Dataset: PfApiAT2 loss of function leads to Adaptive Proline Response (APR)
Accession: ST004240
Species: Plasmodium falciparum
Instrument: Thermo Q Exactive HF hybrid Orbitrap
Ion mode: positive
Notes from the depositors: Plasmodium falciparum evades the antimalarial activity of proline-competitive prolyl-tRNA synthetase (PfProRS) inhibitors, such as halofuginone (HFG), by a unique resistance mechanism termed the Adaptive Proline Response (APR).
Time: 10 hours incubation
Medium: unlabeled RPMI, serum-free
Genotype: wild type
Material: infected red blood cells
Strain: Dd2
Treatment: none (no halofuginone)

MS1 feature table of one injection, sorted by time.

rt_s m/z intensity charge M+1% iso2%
703 489.114 7.1e5 1 16 -
703 567.695 2.2e5 - - -
704 72.081 1.3e6 - - -
704 567.026 5.1e5 1 14 -
704 125.986 1.0e6 - - -
704 146.159 4.0e5 - - -
704 187.218 2.9e5 - - -
704 186.214 4.4e5 - - -
706 118.086 1.3e6 - - -
706 72.081 1.3e6 - - -
707 146.159 3.7e5 - - -
707 146.173 3.0e5 - - -
708 125.986 1.1e6 - - -
709 72.081 1.3e6 - - -
709 216.096 2.5e5 - - -
710 203.220 2.4e5 - - -
711 186.213 5.0e5 - - -
711 146.159 3.9e5 - - -
711 187.218 2.6e5 - - -
711 72.081 1.4e6 - - -
711 75.100 5.1e5 - - -
712 186.214 4.7e5 - - -
712 89.060 2.3e5 - - -
712 118.086 1.4e6 - - -
712 125.986 1.0e6 - - -
712 186.230 4.9e5 - - -
713 112.112 1.2e6 - - -
713 187.218 2.5e5 1 19 -
714 131.162 5.8e5 - - -
714 158.154 4.1e5 - - -
714 187.218 2.5e5 - - -
715 146.154 2.2e5 - - -
715 163.133 1.8e6 - - -
715 118.086 1.4e6 - - -
715 146.159 3.6e5 - - -
716 187.218 2.6e5 - - -
717 215.089 3.0e5 - - -
717 370.252 5.2e5 1 13 -
719 369.249 2.4e6 - - -
719 125.986 1.1e6 - - -
719 186.213 4.7e5 - - -
719 187.218 2.6e5 - - -
719 582.371 2.1e5 3 53 -
719 581.702 3.1e5 3 79 -
721 215.089 2.7e5 - - -
721 124.087 4.2e5 - - -
721 186.233 2.3e5 - - -
721 163.133 1.7e6 - - -
722 695.102 2.2e5 - - -
722 72.081 1.1e6 - - -
722 794.260 2.4e5 - - -
723 187.218 2.4e5 1 20 -
723 473.119 1.1e6 1 16 -
723 112.112 9.5e5 - - -
723 118.086 1.3e6 - - -
723 344.065 2.8e5 - - -
724 112.051 2.6e5 - - -
725 186.215 4.3e5 - - -
725 146.160 3.5e5 - - -
725 187.218 2.9e5 - - -
725 216.095 2.3e5 - - -
728 187.218 2.4e5 - - -
728 72.081 1.3e6 - - -
728 186.213 5.2e5 - - -
728 186.228 4.6e5 - - -
728 125.986 1.1e6 - - -
729 102.128 8.5e5 1 9 -
729 187.218 2.2e5 - - -
729 163.133 1.8e6 - - -
729 118.086 1.2e6 - - -
729 72.081 1.2e6 - - -
729 118.065 7.0e5 - - -
729 83.060 3.6e5 - - -
730 186.230 4.9e5 - - -
732 186.213 5.2e5 - - -
732 118.086 1.3e6 - - -
732 124.087 4.0e5 - - -
733 187.218 2.6e5 - - -
733 186.229 4.6e5 - - -
733 216.095 2.3e5 - - -
735 124.087 4.0e5 - - -
735 216.095 2.3e5 - - -
736 118.086 1.3e6 - - -
736 104.107 1.0e6 - - -
736 186.213 5.1e5 - - -
736 112.112 8.9e5 - - -
737 596.378 2.3e5 - - -
738 187.218 2.6e5 - - -
739 72.081 1.1e6 - - -
739 125.986 9.8e5 - - -
740 214.098 3.5e5 - - -
740 187.218 2.7e5 - - -
740 163.133 2.1e6 - - -
741 186.213 4.8e5 - - -
741 131.118 2.3e5 - - -
741 186.233 2.2e5 - - -
742 72.081 1.1e6 - - -
742 112.112 8.4e5 - - -
742 124.087 4.0e5 - - -
743 125.986 9.2e5 - - -
743 146.980 2.5e5 - - -
744 72.081 1.1e6 - - -
744 186.213 4.6e5 - - -
744 186.214 4.3e5 - - -
744 112.112 8.7e5 - - -
745 187.218 2.5e5 - - -
747 186.230 5.0e5 - - -
747 214.100 4.2e5 - - -
747 124.087 4.0e5 - - -
748 186.213 4.5e5 - - -
748 216.096 2.4e5 - - -
749 187.218 2.3e5 - - -
750 124.087 3.8e5 1 10 -
750 118.065 6.9e5 - - -
750 186.215 4.4e5 - - -
751 72.081 1.0e6 - - -
751 125.986 9.7e5 - - -
751 186.213 4.6e5 - - -
751 163.133 1.7e6 - - -
751 186.233 2.1e5 - - -
751 187.218 2.8e5 - - -
752 112.112 8.3e5 - - -
753 72.081 1.0e6 - - -
753 118.086 1.2e6 - - -
754 216.095 2.5e5 - - -
754 124.087 3.5e5 - - -
755 72.081 9.4e5 - - -
757 187.218 2.5e5 - - -
757 124.087 3.7e5 - - -
758 72.081 9.5e5 - - -
758 186.213 4.6e5 - - -
758 187.218 2.8e5 - - -
760 89.060 2.1e5 - - -
760 163.133 1.8e6 - - -
760 118.086 1.2e6 - - -
762 72.081 9.1e5 - - -
763 187.218 2.3e5 - - -
763 124.087 3.4e5 - - -
764 216.096 2.4e5 - - -
765 186.214 4.8e5 - - -
765 214.079 4.7e5 - - -
765 684.480 3.3e5 - - -
765 112.112 8.1e5 - - -
765 124.087 3.1e5 - - -
765 760.199 2.9e5 1 44 -
765 187.218 2.7e5 - - -
765 684.681 3.7e5 - - -
766 760.756 4.8e5 - - -
766 72.081 8.6e5 - - -
766 684.581 3.4e5 - - -
766 187.218 2.4e5 - - -
767 760.533 7.1e5 - - -
767 214.081 5.2e5 - - -
767 684.380 2.5e5 2 71 -
767 104.107 1.1e6 - - -
767 118.086 1.1e6 - - -
767 760.645 6.4e5 - - -
767 760.867 4.2e5 - - -
767 684.781 2.8e5 - - -
767 760.978 2.6e5 - - -
768 75.100 3.8e5 - - -
769 760.310 5.7e5 - - -
769 186.215 5.3e5 - - -
769 187.218 2.6e5 - - -
770 760.422 5.5e5 - - -
771 187.218 2.3e5 - - -
771 118.086 1.0e6 - - -
772 124.087 3.2e5 1 8 -
772 215.088 3.0e5 - - -
772 141.958 8.3e5 - - -
772 75.100 3.9e5 - - -
774 125.986 9.2e5 - - -
775 72.081 8.5e5 - - -
775 124.087 3.8e5 - - -
775 118.086 1.2e6 - - -
775 125.986 1.1e6 1 4 -
775 112.112 7.6e5 - - -
775 187.218 2.7e5 - - -
777 187.218 2.3e5 - - -
777 72.081 8.5e5 - - -
778 146.154 2.2e5 - - -
778 187.218 2.4e5 - - -
780 72.081 8.7e5 - - -
780 131.162 5.8e5 - - -
780 75.100 4.7e5 - - -
781 102.128 7.3e5 - - -
781 118.086 1.1e6 - - -
781 118.065 7.1e5 - - -
781 158.154 4.4e5 - - -
781 124.087 3.6e5 - - -
782 186.213 4.8e5 - - -
782 186.215 4.7e5 - - -
783 187.218 2.8e5 - - -
783 118.086 1.1e6 - - -
783 72.081 8.3e5 - - -
785 216.095 2.5e5 - - -
786 187.218 2.6e5 - - -
786 112.112 7.1e5 - - -
788 124.087 2.8e5 - - -
788 186.213 5.1e5 - - -
788 186.233 2.2e5 - - -
789 72.081 9.0e5 - - -
789 187.218 2.6e5 - - -
790 147.168 2.4e6 - - -
790 124.087 3.4e5 - - -
791 124.087 3.2e5 1 10 -
791 187.218 2.7e5 - - -
791 118.086 1.1e6 - - -
791 131.162 6.4e5 - - -
791 112.112 6.3e5 - - -
791 186.213 5.1e5 - - -
791 125.986 9.3e5 - - -
792 141.000 2.2e6 - - -
794 187.218 2.3e5 - - -
794 72.081 7.2e5 - - -
795 146.154 2.3e5 - - -
797 187.218 2.5e5 - - -
797 130.142 2.1e5 - - -
798 147.168 2.3e6 - - -
798 72.081 7.5e5 - - -
799 125.986 9.5e5 1 4 -
799 141.958 8.5e5 - - -
799 118.065 6.5e5 - - -
799 187.218 2.6e5 - - -
799 186.213 5.2e5 - - -
799 216.096 2.6e5 - - -
800 72.081 7.0e5 - - -
800 75.100 4.2e5 - - -
800 104.107 2.8e5 - - -
801 279.685 1.6e6 1 5 -
801 125.986 9.9e5 1 6 -
801 112.112 6.1e5 - - -
801 187.218 2.5e5 - - -
801 118.086 1.1e6 - - -
802 280.187 4.9e5 2 18 -
802 72.081 7.1e5 - - -
804 125.986 9.4e5 - - -
804 141.958 8.7e5 - - -
805 118.086 1.0e6 - - -
805 75.100 4.1e5 - - -
805 187.218 2.8e5 - - -
806 186.214 5.3e5 - - -
806 163.133 1.8e6 - - -
806 125.986 9.2e5 - - -
806 186.213 5.7e5 - - -
809 107.070 3.7e5 - - -
809 200.201 2.7e5 - - -
809 118.086 1.2e6 - - -
809 112.112 6.0e5 - - -
809 186.230 5.9e5 - - -
810 102.128 7.0e5 - - -
810 72.081 8.5e5 - - -
811 124.087 2.9e5 - - -
812 141.958 1.0e6 - - -
813 72.081 7.0e5 - - -
813 125.986 8.9e5 - - -
813 187.218 2.4e5 - - -
814 163.133 1.8e6 - - -
814 187.218 2.5e5 - - -
815 186.213 5.7e5 - - -
815 186.228 5.2e5 - - -
815 797.053 2.4e5 - - -
815 118.086 1.1e6 - - -
815 112.112 6.1e5 - - -
817 118.086 1.1e6 - - -
817 118.065 6.7e5 - - -
817 124.087 3.1e5 - - -
817 215.088 2.9e5 - - -
818 141.958 8.5e5 - - -
818 187.218 2.7e5 - - -
818 186.213 5.1e5 - - -
820 118.086 1.1e6 - - -
820 186.214 4.3e5 - - -
820 216.096 2.5e5 - - -
820 187.218 2.4e5 - - -
820 186.233 2.3e5 - - -
821 124.087 2.6e5 - - -
821 186.213 5.1e5 - - -
821 72.081 6.5e5 - - -
821 118.065 6.2e5 - - -
822 203.223 1.2e6 - - -
822 187.218 2.9e5 - - -
823 118.086 1.0e6 - - -
823 72.081 6.0e5 - - -
823 124.087 2.9e5 - - -
825 186.213 4.7e5 - - -
825 187.218 2.2e5 - - -
825 160.023 3.6e5 - - -
826 104.107 6.6e5 - - -
826 125.986 8.4e5 - - -
827 72.081 6.2e5 - - -
828 186.213 5.0e5 - - -
828 75.100 3.7e5 - - -
829 187.218 2.6e5 1 23 -
830 72.081 6.1e5 1 8 -
832 112.112 4.0e5 - - -
832 186.214 3.9e5 - - -
832 187.218 2.5e5 - - -
832 141.958 1.0e6 - - -
832 118.086 9.2e5 - - -
832 721.334 2.1e5 - - -
832 186.213 4.8e5 - - -
832 124.087 2.6e5 - - -
834 796.895 2.3e5 - - -
834 759.349 2.3e5 - - -
835 688.545 3.8e5 - - -
835 757.599 2.6e5 - - -
835 721.334 3.1e5 1 28 -
835 758.298 2.5e5 - - -
836 84.960 4.3e5 - - -
836 756.349 2.3e5 - - -
837 186.214 2.9e5 - - -
838 759.447 2.3e5 - - -
839 723.571 2.2e5 - - -
840 798.051 2.5e5 - - -
840 756.500 2.2e5 - - -
840 799.419 2.2e5 - - -
841 758.499 3.8e5 - - -
841 720.523 2.2e5 - - -
841 796.157 2.1e5 - - -
841 795.468 2.5e5 - - -
841 721.571 3.9e5 - - -
841 799.367 3.2e5 - - -
841 798.103 2.6e5 - - -
841 759.196 2.4e5 - - -
841 658.523 2.3e5 - - -
842 688.317 2.9e5 - - -
842 720.621 2.8e5 - - -
842 723.902 2.5e5 - - -
842 689.407 3.0e5 - - -
842 796.312 3.3e5 - - -
842 798.526 3.3e5 - - -
842 758.550 2.6e5 - - -
843 722.333 4.3e5 - - -
843 798.260 3.9e5 - - -
843 759.448 3.7e5 - - -
843 798.473 3.1e5 - - -
843 759.497 2.9e5 1 56 -
843 756.349 2.1e5 - - -
843 798.313 4.7e5 - - -
843 794.785 3.9e5 - - -
843 758.197 3.6e5 - - -
843 798.579 2.9e5 - - -
843 689.591 2.4e5 - - -
843 720.428 2.3e5 - - -
843 721.476 6.4e5 - - -
843 799.208 3.2e5 - - -
843 794.890 2.7e5 - - -
843 688.409 5.9e5 - - -
843 722.285 3.9e5 - - -
843 722.381 3.5e5 - - -
843 798.631 2.2e5 - - -
844 723.142 3.2e5 - - -
844 758.146 2.3e5 - - -
844 759.600 2.2e5 - - -
844 756.451 3.1e5 - - -
844 794.215 2.9e5 - - -
844 799.785 2.8e5 - - -
845 721.095 8.5e5 - - -
845 797.421 5.9e5 - - -
845 799.313 3.8e5 - - -
845 658.741 2.9e5 - - -
845 796.367 2.9e5 - - -
845 718.476 2.2e5 - - -
845 797.209 1.9e6 1 21 -
845 757.098 1.3e6 - - -
845 757.048 9.1e5 - - -
845 720.476 3.9e5 - - -
845 754.397 2.6e5 2 102 -
845 658.480 2.3e5 - - -
845 689.453 2.2e5 - - -
845 797.051 2.1e6 - - -
845 797.526 4.1e5 - - -
845 793.945 3.9e5 - - -
845 796.790 3.8e5 - - -
845 758.548 3.6e5 - - -
845 756.297 2.7e5 - - -
845 757.449 1.3e6 - - -
845 758.499 4.4e5 - - -
845 756.598 4.0e5 - - -
845 794.622 3.8e5 - - -
845 796.208 3.7e5 - - -
845 722.190 3.6e5 3 102 -
845 796.155 3.2e5 - - -
845 689.498 2.7e5 - - -
846 797.474 3.4e5 - - -
846 719.286 3.3e5 - - -
846 756.248 3.0e5 - - -
846 722.143 2.9e5 - - -
846 758.750 2.8e5 - - -
846 658.872 2.3e5 - - -
846 721.380 1.3e6 - - -
846 757.599 6.4e5 - - -
846 756.949 3.4e5 - - -
846 658.784 2.7e5 - - -
846 799.838 2.6e5 - - -
846 794.681 2.2e5 - - -
846 757.399 1.9e6 - - -
846 754.294 3.4e5 - - -
846 794.734 2.9e5 - - -
